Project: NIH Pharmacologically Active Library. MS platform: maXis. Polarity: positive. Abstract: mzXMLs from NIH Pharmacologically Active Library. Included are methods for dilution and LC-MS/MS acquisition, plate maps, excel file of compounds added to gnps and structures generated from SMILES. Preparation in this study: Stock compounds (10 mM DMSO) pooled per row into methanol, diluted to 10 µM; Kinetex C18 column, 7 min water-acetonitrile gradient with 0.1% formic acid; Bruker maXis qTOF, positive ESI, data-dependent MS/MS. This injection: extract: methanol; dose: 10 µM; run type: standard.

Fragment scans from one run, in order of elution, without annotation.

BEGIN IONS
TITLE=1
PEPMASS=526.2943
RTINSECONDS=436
63.001 5
66.006 7
91.121 6
127.072 5
139.978 5
140.140 6
149.135 5
156.947 5
168.965 65
169.973 12
170.961 71
171.965 5
182.981 8
184.981 7
214.027 7
217.113 6
217.198 6
231.243 5
240.039 18
241.041 5
242.036 9
243.030 5
258.171 5
260.047 6
261.054 5
290.819 5
311.293 100
312.294 36
313.306 8
347.140 6
383.275 5
424.414 7
472.365 5
483.583 6
507.395 6
524.300 10
END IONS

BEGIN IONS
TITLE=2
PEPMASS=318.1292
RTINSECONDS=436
49.917 5
58.023 6
102.989 6
105.047 6
111.059 6
114.009 58
114.034 7
115.012 7
116.005 13
120.083 12
121.101 13
122.997 6
123.070 9
126.006 5
131.092 7
132.081 6
133.020 7
133.099 24
134.083 6
135.102 12
140.994 6
141.021 100
142.027 28
143.019 30
143.085 6
146.076 6
149.086 8
154.016 6
160.122 7
161.095 27
163.103 7
173.104 7
178.123 16
316.189 6
END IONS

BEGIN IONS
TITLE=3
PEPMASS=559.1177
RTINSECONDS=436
107.048 72
107.087 77
128.950 66
132.988 64
134.097 61
149.054 83
151.010 73
174.124 64
175.145 62
187.962 52
195.049 64
195.172 77
205.118 59
207.205 50
226.051 67
227.049 70
268.994 61
271.092 55
301.064 100
352.157 58
358.343 55
363.136 62
399.195 52
431.307 62
444.242 58
449.235 80
469.299 73
473.447 55
474.348 67
486.305 69
517.347 80
521.366 55
539.287 61
556.388 56
557.454 75
559.121 98
END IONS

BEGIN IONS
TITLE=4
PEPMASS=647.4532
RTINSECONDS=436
119.088 75
129.987 77
160.112 86
170.984 81
175.068 67
184.896 72
195.939 84
251.123 77
252.874 63
299.126 100
299.302 79
324.801 72
330.312 61
339.158 70
342.881 65
377.243 61
385.667 61
445.249 70
456.015 61
458.211 63
462.412 86
479.268 72
512.352 82
564.724 72
603.433 65
603.476 93
605.365 74
605.487 74
609.490 67
639.551 61
643.428 79
643.902 77
644.407 65
644.463 75
644.514 67
645.521 79
END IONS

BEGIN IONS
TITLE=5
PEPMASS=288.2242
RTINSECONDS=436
57.920 22
78.962 28
114.858 19
135.081 28
136.105 21
150.084 24
150.936 21
163.978 26
171.101 23
172.113 18
174.093 23
184.045 22
185.051 31
187.095 35
202.870 24
204.990 18
211.096 19
216.135 23
217.147 25
230.149 89
231.157 25
233.099 21
244.170 22
245.124 25
245.173 26
249.140 21
258.180 56
259.173 23
259.237 23
260.205 25
263.157 26
269.152 26
272.142 29
272.201 100
273.206 57
278.164 25
END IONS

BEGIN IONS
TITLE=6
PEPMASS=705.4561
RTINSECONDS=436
173.080 50
184.891 47
187.079 54
188.082 59
206.077 54
221.087 61
238.905 59
247.084 49
252.890 51
267.145 42
267.939 66
268.823 61
295.081 42
376.316 49
389.998 42
391.245 42
407.184 54
421.374 42
426.168 42
439.196 51
468.170 64
495.300 43
505.348 55
551.308 100
589.327 45
590.310 59
616.345 47
619.338 46
620.839 46
645.357 57
646.363 43
661.445 55
698.962 64
702.413 46
702.478 49
703.465 61
END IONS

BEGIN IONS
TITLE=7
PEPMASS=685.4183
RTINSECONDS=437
128.144 66
147.080 56
158.958 59
174.124 54
175.131 61
220.065 59
227.136 52
302.139 52
328.088 53
364.039 49
384.144 65
385.136 53
409.243 49
423.432 48
440.210 49
460.783 58
491.330 61
501.735 59
516.863 51
517.243 68
537.405 56
540.401 51
550.250 53
572.299 53
614.370 72
634.944 58
640.901 52
640.941 54
657.116 63
657.790 54
665.608 57
676.605 59
682.022 53
682.297 57
683.415 100
683.847 53
END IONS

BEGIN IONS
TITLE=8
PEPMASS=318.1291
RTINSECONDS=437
56.917 9
105.045 18
105.070 21
106.072 22
114.010 70
116.007 31
118.078 16
120.076 16
121.075 12
122.093 22
128.014 18
131.042 12
133.059 20
133.100 24
136.114 13
141.021 100
142.043 22
143.019 32
143.053 20
144.023 15
145.062 18
146.076 28
156.140 18
160.107 19
161.095 40
162.125 11
178.123 19
179.126 18
196.109 18
257.123 20
287.155 12
END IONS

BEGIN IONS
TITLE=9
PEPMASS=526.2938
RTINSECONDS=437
102.042 14
104.054 13
109.098 11
133.133 18
134.106 19
135.118 14
144.835 12
145.814 16
151.077 15
159.116 12
162.092 11
168.966 50
169.958 12
170.962 100
182.976 12
184.015 12
191.179 12
192.141 12
200.019 11
214.794 12
219.239 14
221.155 12
229.189 23
240.036 36
241.036 13
242.038 55
243.036 15
255.056 16
258.037 16
304.732 12
305.253 11
311.292 97
312.293 38
523.322 13
523.399 12
524.307 17
END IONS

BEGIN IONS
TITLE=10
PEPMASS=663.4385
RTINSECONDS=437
75.978 10
156.055 9
174.111 13
184.891 11
186.122 10
192.080 10
198.197 10
285.764 9
293.893 12
307.113 14
307.186 10
314.189 11
319.172 11
322.231 9
322.878 10
327.075 38
346.158 10
363.180 16
383.136 21
384.149 9
439.200 49
440.128 9
440.206 15
453.184 9
459.797 10
479.233 10
495.264 100
496.263 27
537.389 14
551.323 44
552.340 10
573.366 10
578.678 9
607.394 18
622.497 10
661.449 80
END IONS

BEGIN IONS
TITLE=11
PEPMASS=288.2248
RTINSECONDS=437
107.050 7
132.081 5
155.839 5
173.122 6
174.090 9
175.097 9
187.090 5
188.112 6
189.151 6
190.113 5
190.159 6
199.794 7
201.867 5
202.133 5
216.138 10
217.147 5
230.149 9
232.167 19
233.171 6
240.116 5
242.154 5
244.168 10
249.134 11
257.181 5
258.183 25
259.190 13
263.153 9
267.903 6
270.107 6
270.195 5
271.706 5
272.200 100
273.207 44
274.207 12
274.307 6
286.228 6
END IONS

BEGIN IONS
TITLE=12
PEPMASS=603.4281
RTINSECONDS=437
52.903 68
154.973 57
219.133 51
221.150 57
234.182 57
244.130 58
246.150 63
262.213 48
274.135 52
274.158 53
301.157 73
346.784 49
358.109 64
366.264 54
381.205 49
387.279 48
400.062 54
402.734 52
427.702 56
430.270 48
441.724 58
452.460 48
490.238 63
503.317 52
517.351 100
532.427 54
537.388 99
538.395 81
539.402 57
542.331 85
546.303 52
559.412 49
564.322 51
588.448 51
591.053 49
595.688 53
END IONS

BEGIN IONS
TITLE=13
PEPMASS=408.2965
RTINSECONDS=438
107.046 30
108.882 29
116.065 23
120.092 29
136.079 36
150.089 38
158.098 33
164.102 34
165.163 39
178.117 41
185.126 40
186.095 12
192.130 28
206.154 36
215.010 27
220.124 26
221.173 22
226.081 16
230.173 18
236.157 40
250.147 33
250.176 100
251.145 27
251.178 35
266.179 32
267.171 26
294.196 22
305.167 24
327.890 37
338.864 34
361.140 21
379.396 7
380.141 22
390.215 9
405.250 35
406.264 16
END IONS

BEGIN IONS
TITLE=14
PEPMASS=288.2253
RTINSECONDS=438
60.961 2
125.092 2
132.086 3
138.894 2
148.111 4
174.092 5
174.130 3
184.111 3
194.982 2
202.123 6
214.126 4
216.139 3
217.143 6
218.147 2
230.154 11
231.158 4
232.166 5
245.177 4
249.148 2
256.165 5
257.179 4
258.185 28
259.190 5
259.317 2
259.882 2
272.200 100
273.207 53
274.213 6
END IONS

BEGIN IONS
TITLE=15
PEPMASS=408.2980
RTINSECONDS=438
94.025 56
121.101 46
133.082 18
136.080 42
148.982 48
150.088 87
151.098 37
151.882 28
160.977 21
164.103 89
165.112 30
170.098 28
178.113 55
179.126 39
192.135 61
193.116 43
197.114 39
201.150 36
206.146 49
209.051 32
220.142 43
221.169 40
230.173 38
250.177 100
251.177 32
251.256 50
266.176 34
283.233 32
287.054 39
287.121 34
297.133 47
308.933 23
315.241 50
363.280 15
369.146 28
406.253 34
END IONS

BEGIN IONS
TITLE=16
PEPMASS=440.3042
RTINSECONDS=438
103.054 7
109.100 9
111.083 11
121.104 7
122.065 8
131.106 9
139.072 20
151.148 8
167.102 8
167.133 13
177.089 13
191.135 8
195.131 8
211.973 7
228.172 10
230.106 7
230.154 15
231.154 9
233.152 15
244.173 18
245.178 100
246.180 21
247.185 9
269.123 7
271.728 8
313.230 8
329.149 9
354.686 9
356.266 8
366.242 12
372.162 8
384.255 20
385.247 9
395.314 15
422.305 14
438.410 7
END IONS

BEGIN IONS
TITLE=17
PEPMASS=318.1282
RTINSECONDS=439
57.945 3
93.062 4
106.053 4
107.085 4
113.964 4
114.012 29
115.014 3
116.006 17
120.015 4
120.057 4
120.076 4
121.836 4
122.097 4
130.999 3
131.086 4
133.102 11
134.106 4
138.051 3
138.090 5
140.819 4
141.021 100
141.993 4
142.028 9
143.016 16
144.023 9
146.073 4
147.068 3
148.113 3
161.098 8
178.120 6
196.078 3
219.044 3
261.064 4
END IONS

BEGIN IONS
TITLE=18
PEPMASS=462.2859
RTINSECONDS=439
119.069 52
120.078 67
138.163 64
145.103 79
147.066 69
149.982 69
166.090 88
185.132 81
195.113 66
213.073 69
218.123 64
241.190 66
248.211 69
253.257 67
268.135 62
273.151 59
291.112 97
302.229 74
311.124 62
313.191 78
314.207 47
317.174 45
335.141 81
341.294 53
347.214 45
349.194 69
351.186 59
403.697 100
418.181 71
419.224 47
421.253 86
439.047 52
441.323 47
447.301 55
448.953 64
456.385 48
END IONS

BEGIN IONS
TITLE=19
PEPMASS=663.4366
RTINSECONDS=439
122.098 14
123.932 14
174.074 14
196.896 16
223.107 16
283.280 16
307.104 23
309.294 16
311.292 13
327.075 32
363.159 30
383.143 77
384.144 34
389.248 14
405.487 14
439.195 78
440.197 22
440.207 46
494.251 14
495.263 92
496.151 20
496.271 49
505.326 15
511.830 20
527.401 16
533.038 15
543.515 13
551.222 27
551.332 53
552.329 47
604.381 18
607.392 31
608.390 17
609.422 13
621.524 14
661.448 100
END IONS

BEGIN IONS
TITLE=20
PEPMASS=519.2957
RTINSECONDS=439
87.948 38
140.145 26
143.019 36
161.096 31
163.103 31
164.113 34
174.111 26
175.110 32
191.843 31
230.124 30
237.060 28
243.033 32
243.135 100
243.890 37
244.136 30
248.105 31
250.128 29
252.880 26
257.893 31
301.223 30
330.146 29
331.102 27
375.213 40
384.289 35
395.165 28
397.669 33
408.305 44
457.338 29
459.699 27
463.252 42
481.358 35
488.462 31
516.399 66
517.053 30
517.331 34
517.363 49
END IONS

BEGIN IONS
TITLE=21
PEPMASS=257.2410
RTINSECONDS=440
53.056 55
95.085 51
104.081 63
105.072 36
109.107 64
115.966 46
125.098 43
126.966 33
130.951 40
145.067 40
155.072 47
156.083 51
158.101 36
159.111 41
166.062 35
169.154 56
171.106 100
173.101 36
174.127 54
180.092 38
182.095 54
184.110 70
185.108 39
187.095 34
188.145 35
193.094 42
198.130 48
199.123 39
201.161 54
204.071 46
211.123 54
212.142 53
215.097 40
221.114 45
230.161 48
255.193 35
END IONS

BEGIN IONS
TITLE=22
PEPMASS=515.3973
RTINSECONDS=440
95.084 28
104.998 21
115.020 32
116.028 13
121.062 15
139.122 14
143.017 100
144.017 13
145.139 13
150.985 13
159.140 15
161.030 16
161.097 13
177.166 13
179.030 15
187.144 13
192.028 15
197.133 15
201.156 17
203.185 29
225.118 16
233.245 16
239.235 14
243.129 28
257.244 53
269.137 14
275.259 13
325.177 19
343.128 16
352.691 15
367.196 13
375.282 13
387.272 13
395.256 13
513.486 17
515.392 100
END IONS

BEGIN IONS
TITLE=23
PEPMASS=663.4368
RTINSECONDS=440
127.070 7
159.104 7
169.102 7
214.940 7
231.152 8
244.152 7
251.039 19
270.055 7
295.191 7
327.079 50
328.082 16
336.261 7
352.859 8
383.140 85
384.143 23
385.143 12
395.189 8
401.006 7
439.202 100
440.203 38
441.208 8
461.142 14
495.264 84
496.269 38
497.267 9
499.233 7
549.854 9
551.327 49
552.332 23
553.319 10
578.371 7
607.390 30
608.396 17
661.399 7
661.444 10
661.495 7
END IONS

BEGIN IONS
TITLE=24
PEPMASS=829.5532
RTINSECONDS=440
161.098 10
164.141 11
216.870 11
232.990 10
243.130 13
244.127 10
301.214 17
315.185 11
351.198 10
392.313 11
498.384 12
537.392 11
592.420 14
605.463 10
687.434 17
688.450 12
689.470 10
715.426 18
716.434 22
717.435 33
718.444 14
726.497 10
727.509 12
728.519 10
739.467 10
741.471 10
754.496 41
755.497 100
756.506 99
757.504 18
758.498 10
773.495 30
797.548 10
811.561 14
812.558 15
827.524 20
END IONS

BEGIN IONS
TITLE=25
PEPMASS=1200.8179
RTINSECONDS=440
204.159 2
215.027 3
255.161 2
261.176 2
301.219 3
311.103 2
357.074 3
387.264 3
394.137 3
397.205 2
419.783 2
442.779 3
458.965 3
467.869 3
478.672 3
484.976 3
512.920 3
534.730 3
537.027 3
537.394 100
538.314 4
538.398 29
539.396 11
587.550 2
685.437 39
685.989 3
686.438 15
687.287 3
687.453 4
920.630 2
1043.150 2
1196.743 5
1197.757 6
1198.730 3
1198.778 3
1198.786 2
END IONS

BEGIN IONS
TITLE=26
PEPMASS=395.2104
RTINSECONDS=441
55.953 22
76.030 22
80.882 29
105.076 22
114.088 45
116.982 22
123.116 21
124.996 23
128.967 24
130.894 23
140.992 26
142.960 22
144.964 25
152.992 33
153.020 42
154.820 22
156.040 25
156.980 25
160.991 26
170.996 43
173.006 44
174.989 69
176.980 23
181.048 43
184.983 100
185.018 22
185.043 24
189.004 68
197.061 44
199.072 24
200.995 42
201.045 29
209.063 21
237.134 21
243.043 24
249.964 30
END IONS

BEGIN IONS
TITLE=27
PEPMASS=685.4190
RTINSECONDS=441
110.094 61
111.114 86
157.101 59
191.141 62
206.137 63
216.123 65
217.101 65
219.177 59
239.293 59
277.169 61
311.285 68
320.258 65
363.159 58
364.841 83
373.661 69
376.247 59
380.727 73
404.262 61
421.333 61
423.063 61
427.319 62
441.193 58
441.256 69
449.434 62
475.333 62
496.267 68
498.441 62
549.378 85
553.327 75
609.423 76
625.435 66
629.364 100
639.752 63
642.191 59
658.331 65
678.545 59
END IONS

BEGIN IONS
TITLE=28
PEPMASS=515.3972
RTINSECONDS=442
81.893 23
95.079 20
95.964 24
103.072 19
105.045 21
115.022 23
120.089 29
136.177 19
137.136 19
143.015 47
146.020 24
149.059 29
159.119 21
163.029 24
233.108 20
241.209 23
257.246 19
257.283 24
267.177 21
269.159 22
276.288 23
289.171 24
299.277 22
319.126 25
338.011 21
342.306 28
362.186 40
403.061 22
418.248 24
444.393 20
447.869 20
459.242 20
473.101 21
487.323 23
513.330 25
515.390 100
END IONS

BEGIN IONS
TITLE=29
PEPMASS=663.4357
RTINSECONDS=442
93.089 9
219.177 10
255.037 8
284.806 9
303.181 8
307.112 18
316.929 8
319.172 9
326.928 8
327.076 59
327.292 10
329.080 8
349.231 8
363.178 8
383.135 44
384.139 14
407.264 10
419.946 10
423.706 9
439.203 45
440.200 43
495.262 100
495.331 14
496.265 48
497.260 10
499.295 8
519.881 12
549.303 8
551.322 58
552.321 18
553.334 12
578.907 9
607.394 19
608.390 16
609.412 23
661.441 18
END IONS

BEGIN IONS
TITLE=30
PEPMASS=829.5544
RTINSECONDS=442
147.076 23
152.179 22
171.093 21
203.040 23
203.064 24
205.078 23
219.003 27
232.999 25
243.146 23
314.092 34
331.121 21
333.100 21
352.818 21
359.191 21
496.298 28
497.299 25
537.399 24
563.207 21
644.428 21
687.445 39
715.412 26
716.455 25
726.635 27
727.517 22
754.486 81
755.501 100
756.506 86
757.511 32
757.780 21
773.510 32
774.162 24
774.497 25
785.568 28
787.589 21
811.576 24
826.612 23
END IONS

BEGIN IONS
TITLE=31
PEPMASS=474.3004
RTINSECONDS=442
69.994 3
109.873 3
117.966 3
133.101 3
147.116 5
156.022 5
168.134 5
171.083 3
174.032 9
181.215 4
213.922 4
224.200 3
226.069 3
230.088 8
244.151 4
245.984 3
249.015 3
249.844 3
250.063 83
251.065 13
283.102 3
299.116 3
306.125 69
307.129 17
330.186 3
346.191 3
361.957 3
362.188 100
363.195 22
364.188 4
385.941 3
418.249 8
435.081 3
463.693 3
471.366 8
472.368 11
END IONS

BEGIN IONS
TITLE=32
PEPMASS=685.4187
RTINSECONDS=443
132.991 33
148.004 48
186.119 36
213.146 31
225.220 34
242.853 31
267.168 34
351.302 34
359.187 32
385.046 36
389.295 31
403.905 33
419.265 34
441.215 31
470.287 37
496.334 34
497.287 38
505.482 31
513.303 38
534.919 41
543.757 44
546.415 31
546.773 33
552.326 50
554.325 31
609.380 50
611.395 32
619.486 39
627.503 37
654.858 35
655.444 31
666.789 40
670.846 37
683.407 44
683.443 100
683.581 35
END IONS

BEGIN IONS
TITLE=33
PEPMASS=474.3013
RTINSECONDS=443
51.066 4
90.070 4
93.052 5
109.100 5
112.930 6
117.068 5
118.960 6
143.082 4
147.116 12
151.095 4
161.852 4
161.958 4
174.031 15
174.077 4
233.032 4
249.112 5
250.063 100
251.068 15
252.071 4
261.746 4
301.192 4
306.124 69
307.133 12
314.302 4
319.080 5
361.886 4
362.187 85
362.329 5
363.194 28
364.183 4
375.275 5
418.252 7
467.851 4
471.363 12
472.358 9
472.484 4
END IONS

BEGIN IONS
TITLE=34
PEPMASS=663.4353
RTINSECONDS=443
99.121 6
110.099 6
148.115 7
189.167 6
203.179 7
251.043 12
252.052 6
264.131 7
305.090 6
306.838 6
307.114 6
327.077 18
328.075 8
329.093 8
363.169 8
383.140 62
384.141 6
396.289 6
439.202 63
440.207 14
441.207 7
442.930 8
492.686 6
495.263 100
496.267 25
497.271 10
498.272 7
551.330 39
552.335 25
566.391 6
579.420 7
608.386 13
661.245 7
661.421 6
661.445 15
663.430 9
END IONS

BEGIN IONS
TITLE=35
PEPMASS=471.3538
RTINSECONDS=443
107.085 10
123.078 12
129.890 11
135.115 11
145.096 9
149.062 12
149.127 10
167.090 12
171.073 10
174.037 11
179.006 10
195.115 12
227.145 11
237.768 12
250.063 100
250.087 29
263.039 9
306.124 60
307.128 24
320.037 10
329.936 11
359.750 9
361.159 9
361.742 11
362.188 86
363.188 27
394.378 11
395.123 10
418.291 9
420.733 11
431.059 10
432.147 13
433.190 10
449.413 12
452.282 11
469.379 17
END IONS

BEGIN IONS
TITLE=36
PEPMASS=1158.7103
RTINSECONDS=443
83.015 11
134.166 11
184.896 9
243.936 9
249.206 8
250.068 8
257.915 8
258.210 7
314.115 9
347.886 11
362.192 10
377.781 10
389.268 11
391.407 10
447.777 9
481.550 9
495.365 8
495.420 8
496.291 100
497.298 68
497.477 9
498.322 13
499.317 8
499.862 9
515.420 9
532.849 8
533.994 8
541.100 8
640.387 8
640.800 8
658.433 8
664.422 8
685.438 68
686.436 38
687.430 15
691.394 8
END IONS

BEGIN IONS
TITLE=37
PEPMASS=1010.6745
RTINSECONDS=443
115.063 10
117.098 17
162.935 16
221.176 13
222.187 10
236.916 11
246.124 12
290.904 11
304.260 11
345.033 12
345.259 11
346.143 11
347.136 11
347.229 10
352.254 10
369.200 12
383.298 10
388.871 14
464.993 11
496.295 43
497.291 28
498.305 11
508.813 11
537.399 100
538.391 21
539.390 24
541.388 12
585.376 14
627.523 11
668.775 15
685.419 25
686.421 18
687.689 11
714.752 11
769.882 15
824.572 11
END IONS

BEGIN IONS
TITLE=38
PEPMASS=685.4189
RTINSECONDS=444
128.959 84
179.102 80
202.108 72
215.082 68
301.137 75
327.082 83
354.798 84
364.165 74
371.247 71
375.305 68
377.827 67
397.455 67
405.879 81
407.212 68
437.838 70
441.207 67
475.971 67
484.086 67
496.271 81
497.402 67
531.871 71
551.339 75
552.332 67
553.329 93
556.656 71
574.214 74
608.392 100
619.773 70
629.044 68
631.583 77
634.908 68
668.373 90
673.425 90
680.614 74
683.449 70
683.733 67
END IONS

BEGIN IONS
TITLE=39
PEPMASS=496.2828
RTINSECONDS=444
99.044 60
102.961 82
103.056 74
135.117 78
136.084 60
168.081 55
170.963 69
174.135 80
184.894 49
189.170 69
191.870 100
218.194 58
220.963 48
236.160 63
242.156 65
242.869 57
245.144 57
256.202 51
259.141 80
269.296 92
285.179 49
288.276 55
294.794 49
295.170 51
308.113 62
342.800 60
372.373 66
421.914 52
422.474 48
423.891 80
437.372 74
455.343 51
467.365 57
472.313 52
493.472 55
494.357 60
END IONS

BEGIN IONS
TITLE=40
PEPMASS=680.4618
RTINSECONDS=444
135.007 11
147.119 11
155.052 10
156.093 12
251.054 15
301.226 11
324.220 9
327.074 16
328.078 15
360.014 12
383.136 56
384.149 16
385.151 19
438.990 10
439.202 100
440.205 31
458.215 10
478.880 11
495.266 100
496.263 34
539.264 10
540.401 10
550.955 10
551.331 50
552.330 31
553.330 10
607.390 62
608.385 34
609.406 14
663.455 16
664.451 18
677.385 11
677.482 11
678.377 10
678.426 15
680.459 16
END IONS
